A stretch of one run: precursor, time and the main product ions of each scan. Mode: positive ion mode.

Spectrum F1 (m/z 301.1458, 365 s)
# top (70-100%)
301.144
# mid (10-30%)
95.087	97.103	118.087	180.103	263.243
# low (0-10%)
85.064	175.025	193.037	216.995	250.126	273.130	282.276	299.353

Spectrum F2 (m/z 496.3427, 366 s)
# top (70-100%)
184.076	496.346
# high (30-70%)
104.107
# low (0-10%)
81.066	104.074	105.112	133.080	155.008	184.036	203.136	285.097	313.177	313.284	418.354

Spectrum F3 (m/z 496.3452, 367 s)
# top (70-100%)
184.076	496.346
# mid (10-30%)
104.109
# low (0-10%)
86.098	111.949	125.002	132.990	153.020	181.037	185.079	258.119	312.291	313.276	478.343

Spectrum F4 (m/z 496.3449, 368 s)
# top (70-100%)
496.348
# high (30-70%)
184.075
# mid (10-30%)
104.108
# low (0-10%)
86.096	87.045	95.086	105.112	125.001	185.079	186.080	313.271	478.339	479.329

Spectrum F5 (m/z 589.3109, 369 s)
# top (70-100%)
299.142	301.156
# high (30-70%)
303.174	343.170
# mid (10-30%)
180.105	240.129	300.150	302.160	343.127	466.246	587.305	589.313
# low (0-10%)
239.120	464.229

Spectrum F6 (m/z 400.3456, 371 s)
# top (70-100%)
400.349
# mid (10-30%)
85.032	123.042	144.101	173.063	179.016	357.154	398.329
# low (0-10%)
191.107	196.082	200.125	221.233	264.186	297.306

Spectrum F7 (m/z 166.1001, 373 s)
# top (70-100%)
124.089
# high (30-70%)
166.099
# low (0-10%)
84.955	121.083	122.072	125.063	125.085	148.084

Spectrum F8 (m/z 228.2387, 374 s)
# top (70-100%)
228.235
# mid (10-30%)
85.106	90.974
# low (0-10%)
80.948	102.094	103.097	145.123	173.050	177.077	200.120	207.051	226.074

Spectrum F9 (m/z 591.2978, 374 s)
# top (70-100%)
299.141
# high (30-70%)
180.102	301.158	303.175	343.170
# mid (10-30%)
300.145	302.161	344.169	464.213	465.224	466.230	589.307
# low (0-10%)
240.092	588.289

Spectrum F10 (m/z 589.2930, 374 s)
# top (70-100%)
299.143	343.172
# high (30-70%)
180.104	301.159
# mid (10-30%)
300.151	302.159	303.177	344.175	464.223	466.224	587.296
# low (0-10%)
274.097	285.130	301.107

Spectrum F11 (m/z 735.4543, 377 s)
# top (70-100%)
735.458
# mid (10-30%)
87.032	87.043	133.089	138.058	140.072	184.082	306.287	349.190	433.143	690.453	732.561	732.627	733.540

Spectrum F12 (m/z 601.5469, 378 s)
# top (70-100%)
283.267
# mid (10-30%)
247.245	265.257	284.271
# low (0-10%)
85.102	135.118	149.135	153.129	163.150	167.147	171.139	177.170	185.158	266.258

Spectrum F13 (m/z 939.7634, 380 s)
# top (70-100%)
639.495
# high (30-70%)
339.226	345.243	357.236	640.499
# mid (10-30%)
375.246
# low (0-10%)
321.214	340.228	358.240	376.251	641.502	645.509

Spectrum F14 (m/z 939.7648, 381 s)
# top (70-100%)
639.494
# high (30-70%)
339.224	357.236	640.497
# mid (10-30%)
345.243	358.241	375.247
# low (0-10%)
321.213	322.219	340.227	376.249	641.500	645.509

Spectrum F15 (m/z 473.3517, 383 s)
# top (70-100%)
473.348
# low (0-10%)
84.058	115.075	131.003	175.137	209.030	213.037	235.152	273.155	303.124	333.288	336.171	337.093	345.244

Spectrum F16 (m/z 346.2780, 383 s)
# top (70-100%)
121.100	125.033	213.135	253.897	256.145
# high (30-70%)
76.039	95.090	161.110	169.100	206.131	305.205	327.270	341.215	344.242

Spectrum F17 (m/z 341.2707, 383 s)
# top (70-100%)
341.269
# mid (10-30%)
139.114	339.244
# low (0-10%)
125.020	163.076	172.137	172.948	177.166	259.177	282.252	282.841	295.153	321.212	339.168

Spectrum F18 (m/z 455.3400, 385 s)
# top (70-100%)
455.340
# mid (10-30%)
453.727
# low (0-10%)
86.094	95.049	145.100	173.947	193.068	241.224	283.294	335.203	355.155	360.030	381.283	442.278

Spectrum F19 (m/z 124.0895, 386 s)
# top (70-100%)
124.088
# low (0-10%)
83.061	84.046	96.046	100.033

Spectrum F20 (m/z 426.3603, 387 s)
# top (70-100%)
426.366
# mid (10-30%)
85.027	120.087	151.077	162.988	165.099	166.090	250.220	282.135	357.234	367.297	375.183	424.340
# low (0-10%)
340.193

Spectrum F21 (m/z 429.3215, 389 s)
# top (70-100%)
85.029
# high (30-70%)
120.083	426.369	427.368
# mid (10-30%)
147.081	166.088	194.800	259.025	262.990	268.173	344.291	391.336	411.854	427.660

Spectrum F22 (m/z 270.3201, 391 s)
# top (70-100%)
270.321
# low (0-10%)
85.102	99.082	99.117	135.080	137.093	148.087	159.977	166.065	229.999	230.151	235.251	243.139	264.784

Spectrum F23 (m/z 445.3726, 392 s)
# top (70-100%)
443.338
# high (30-70%)
165.093
# mid (10-30%)
120.083	182.084
# low (0-10%)
103.048	132.014	151.012	165.070	166.088	311.703	372.902	393.742	407.215	443.283

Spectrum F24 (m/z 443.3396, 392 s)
# top (70-100%)
443.340
# high (30-70%)
165.092
# mid (10-30%)
321.222
# low (0-10%)
81.072	123.048	126.016	136.076	141.067	160.006	197.064	205.120	220.213	225.084	234.181

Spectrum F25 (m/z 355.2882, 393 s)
# top (70-100%)
355.288
# mid (10-30%)
117.074	331.302
# low (0-10%)
93.038	113.075	117.061	135.085	183.089	188.083	189.149	189.165	191.026	245.965	351.241

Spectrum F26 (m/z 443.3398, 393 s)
# top (70-100%)
443.340
# mid (10-30%)
165.097
# low (0-10%)
113.058	136.074	149.097	151.078	165.057	187.082	191.115	323.711	335.271	342.157	383.315	441.332

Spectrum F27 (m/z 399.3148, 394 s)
# top (70-100%)
399.313
# mid (10-30%)
85.028
# low (0-10%)
85.013	132.013	140.068	159.113	192.967	228.985	232.996	265.264	329.160	340.256	349.156	365.163

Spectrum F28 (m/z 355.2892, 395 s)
# top (70-100%)
355.286
# low (0-10%)
113.080	147.047	176.924	215.991	227.191	265.029	311.192	313.302	314.035	328.904	331.310	338.332	353.226

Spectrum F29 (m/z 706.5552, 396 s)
# top (70-100%)
184.075
# mid (10-30%)
706.546
# low (0-10%)
104.111	125.002	210.855	298.062	461.214	566.568	566.765	630.034	663.791	703.571	704.402	704.572

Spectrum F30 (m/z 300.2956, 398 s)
# top (70-100%)
300.294
# mid (10-30%)
282.280
# low (0-10%)
83.084	97.105	101.060	133.109	149.135	165.130	199.178	200.859	239.244	259.113	281.248	283.276

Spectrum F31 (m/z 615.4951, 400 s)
# top (70-100%)
133.088	415.255
# high (30-70%)
89.059	177.117	416.265	615.499
# mid (10-30%)
244.856	265.105	292.085	373.182	373.966	437.234	584.765	597.479

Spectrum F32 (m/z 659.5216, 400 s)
# top (70-100%)
659.514
# high (30-70%)
89.060	657.233
# mid (10-30%)
86.032	90.046	133.078	182.984	202.051	352.185	462.292	477.375	522.534	523.542	641.500

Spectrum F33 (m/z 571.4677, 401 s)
# top (70-100%)
371.232
# high (30-70%)
89.060	133.086	177.114	372.231
# mid (10-30%)
90.064	116.083	177.024	245.132	373.238	404.121	465.241	568.307	569.316

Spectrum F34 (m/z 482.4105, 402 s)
# top (70-100%)
283.179
# high (30-70%)
465.385
# mid (10-30%)
89.058	133.089	177.113
# low (0-10%)
80.948	162.117	184.076	279.153	283.147	284.183	337.108	435.222	480.310

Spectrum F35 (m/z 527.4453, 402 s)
# top (70-100%)
327.204
# mid (10-30%)
89.062	133.087	177.116	184.076	328.210	341.314	342.310	509.411	524.369	525.357	525.845
# low (0-10%)
421.275	525.269

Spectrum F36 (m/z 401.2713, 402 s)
# top (70-100%)
399.313
# mid (10-30%)
85.030	401.276
# low (0-10%)
80.948	136.010	156.078	175.042	199.072	262.150	307.697	343.242	347.068	392.260	399.237

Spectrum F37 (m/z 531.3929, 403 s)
# top (70-100%)
531.394
# low (0-10%)
119.091	128.075	132.090	213.003	217.050	219.060	265.170	329.211	337.208	384.123	387.187	429.212	482.742

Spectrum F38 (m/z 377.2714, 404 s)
# top (70-100%)
377.273
# mid (10-30%)
195.129
# low (0-10%)
128.955	156.079	187.117	201.163	241.105	256.892	260.145	268.085	323.707	333.297	357.285	374.718

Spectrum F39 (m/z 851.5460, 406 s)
# top (70-100%)
851.555
# mid (10-30%)
203.140	377.273	805.528	806.541	847.592	848.600
# low (0-10%)
83.086	117.093	128.064	232.075	235.206	258.914	726.567

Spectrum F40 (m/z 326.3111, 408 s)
# top (70-100%)
326.309
# mid (10-30%)
247.240
# low (0-10%)
95.087	121.118	159.010	172.095	185.074	209.113	223.965	251.140	265.259	298.186	303.158	307.173

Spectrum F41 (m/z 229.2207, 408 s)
# top (70-100%)
229.220
# mid (10-30%)
89.060	161.076	191.180	214.156
# low (0-10%)
81.070	83.077	103.074	117.089	120.079	121.092	123.084	123.122	149.069

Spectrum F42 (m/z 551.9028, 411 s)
# top (70-100%)
186.129
# high (30-70%)
117.091	175.134
# mid (10-30%)
116.069	184.086	233.175	275.118	293.170	335.225	466.354	479.233	522.871	535.255	550.304

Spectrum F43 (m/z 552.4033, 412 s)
# top (70-100%)
117.096	215.147	543.927
# high (30-70%)
81.029	220.963	228.184	233.132	254.205	263.160	295.119	349.261	369.258	420.270	463.214

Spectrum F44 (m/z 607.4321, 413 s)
# top (70-100%)
165.094
# high (30-70%)
431.395
# mid (10-30%)
166.098	205.099	314.984	341.178	359.986	408.267	432.387	433.398	543.541
# low (0-10%)
230.004	290.772	464.228

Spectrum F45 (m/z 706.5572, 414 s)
# top (70-100%)
184.077
# mid (10-30%)
703.582
# low (0-10%)
86.099	125.000	185.078	186.080	365.255	566.562	704.584

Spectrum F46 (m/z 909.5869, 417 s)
# top (70-100%)
909.588
# mid (10-30%)
87.045	863.574	906.646
# low (0-10%)
156.049	158.971	184.074	225.115	283.012	352.803	382.653	805.548	863.014	905.647

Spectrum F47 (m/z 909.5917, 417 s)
# top (70-100%)
909.587
# mid (10-30%)
905.639
# low (0-10%)
317.077	404.946	465.250	533.003	554.834	626.876	805.531	864.480	864.605	865.602	873.387	906.641

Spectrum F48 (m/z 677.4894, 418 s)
# top (70-100%)
677.490
# high (30-70%)
538.530
# low (0-10%)
107.969	109.104	184.074	327.200	337.101	411.163	499.923	535.486	537.498	538.492	557.409	641.374

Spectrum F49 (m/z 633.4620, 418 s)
# top (70-100%)
633.464
# mid (10-30%)
162.079	337.116	559.550
# low (0-10%)
157.087	247.250	286.162	408.352	456.344	496.508	519.259	563.310	611.121	631.329

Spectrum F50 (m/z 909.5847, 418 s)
# top (70-100%)
909.592
# mid (10-30%)
863.602
# low (0-10%)
87.038	226.119	243.162	264.282	302.219	309.329	341.339	379.123	515.326	523.797	906.716	907.585

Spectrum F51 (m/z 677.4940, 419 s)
# top (70-100%)
538.530
# high (30-70%)
184.072	185.084	317.076	535.489	536.544	539.532
# mid (10-30%)
196.962	197.013	438.516	463.873	538.475	606.710	674.555

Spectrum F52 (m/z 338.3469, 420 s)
# top (70-100%)
338.347
# mid (10-30%)
121.103	136.124	142.002	142.124	149.133	188.017	207.094	297.169	321.133	321.310	324.675	336.151	336.194

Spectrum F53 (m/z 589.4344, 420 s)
# top (70-100%)
589.438
# mid (10-30%)
343.170
# low (0-10%)
104.112	115.085	226.152	227.118	234.101	274.922	301.153	303.189	344.184	417.196	423.287	587.299

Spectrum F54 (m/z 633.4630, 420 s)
# top (70-100%)
633.456
# mid (10-30%)
362.966
# low (0-10%)
123.089	140.073	148.098	337.090	378.265	393.208	417.256	426.787	471.263	555.840	608.707	631.415

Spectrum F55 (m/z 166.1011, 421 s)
# top (70-100%)
124.089	166.100
# mid (10-30%)
125.074
# low (0-10%)
80.948	84.046	84.066	84.963	120.086	125.991	148.090	150.082

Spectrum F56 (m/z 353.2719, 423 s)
# top (70-100%)
353.273
# low (0-10%)
93.037	109.103	123.126	132.105	153.130	184.074	217.126	233.099	291.154	331.306	338.349	349.318	351.227

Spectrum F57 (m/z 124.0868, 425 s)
# top (70-100%)
124.089
# mid (10-30%)
123.094
# low (0-10%)
123.966	124.003	124.036	124.056

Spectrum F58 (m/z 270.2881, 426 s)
# top (70-100%)
270.286
# mid (10-30%)
116.991	135.006	149.132	205.105	210.144	229.222	230.145	237.034	251.095
# low (0-10%)
132.985	158.097	168.986	253.191

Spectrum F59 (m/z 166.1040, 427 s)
# top (70-100%)
124.089
# mid (10-30%)
84.047	120.086	125.071	125.090
# low (0-10%)
83.059	84.960	107.064	150.065	162.001

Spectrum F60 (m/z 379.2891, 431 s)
# top (70-100%)
379.291
# low (0-10%)
101.060	121.063	141.161	153.131	179.095	263.965	311.129	342.924	363.315	377.189	377.292

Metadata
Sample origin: Homo sapiens
Acquired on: impact
Method: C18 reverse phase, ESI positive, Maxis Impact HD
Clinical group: healthy
Extract: ethanol-water (9:1)
Time: day 6
Material: feces
Dataset: Malawi Legume Study
Keywords: Stool, metabolomics
